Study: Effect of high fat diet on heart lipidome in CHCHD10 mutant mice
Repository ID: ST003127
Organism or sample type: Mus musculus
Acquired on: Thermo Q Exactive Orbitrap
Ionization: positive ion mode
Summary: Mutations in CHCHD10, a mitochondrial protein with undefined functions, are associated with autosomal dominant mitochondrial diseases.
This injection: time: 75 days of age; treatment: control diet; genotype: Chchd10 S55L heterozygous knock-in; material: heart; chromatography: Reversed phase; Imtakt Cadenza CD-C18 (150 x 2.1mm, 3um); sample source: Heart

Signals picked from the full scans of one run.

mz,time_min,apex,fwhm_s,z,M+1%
629.314,6.34,4.1e5,7,-,-
509.301,6.34,3.7e5,7,-,-
389.345,6.34,2.3e5,13,-,-
286.310,6.36,1.6e6,10,1,26
1004.664,6.36,9.4e5,6,-,-
982.682,6.36,8.8e5,6,1,45
339.288,6.36,4.5e5,13,-,-
438.378,6.36,4.1e5,77,-,-
487.320,6.36,2.8e5,5,-,-
436.281,6.38,8.4e5,7,1,22
492.248,6.38,5.1e5,8,1,29
1026.646,6.38,4.5e5,5,1,72
463.130,6.38,4.3e5,6,-,-
997.621,6.38,3.3e5,5,-,-
445.119,6.38,2.7e5,8,-,-
476.274,6.40,4.2e6,7,1,22
498.256,6.40,1.2e6,8,1,26
907.576,6.40,6.8e5,5,1,58
313.273,6.40,6.2e5,9,1,24
929.558,6.40,3.9e5,6,1,74
621.331,6.40,3.8e5,12,-,-
371.100,6.40,3.1e5,7,-,-
414.356,6.40,2.9e5,8,-,-
658.508,6.40,2.6e5,32,-,-
951.540,6.40,2.5e5,6,-,-
512.415,6.42,4.5e5,12,1,31
496.398,6.42,3.5e5,8,1,36
558.317,6.42,2.5e5,6,-,-
786.599,6.46,8.4e5,13,-,-
758.567,6.46,5.0e5,5,1,41
760.581,6.46,4.0e5,8,1,31
788.612,6.46,3.6e5,13,1,43
309.242,6.46,2.8e5,20,-,-
984.598,6.46,2.5e5,4,-,-
392.312,6.48,3.0e6,12,1,26
415.388,6.48,2.1e6,12,1,27
940.635,6.48,5.3e5,7,1,52
414.368,6.48,4.7e5,9,1,34
622.406,6.48,4.3e5,9,1,35
962.617,6.48,3.5e5,7,1,54
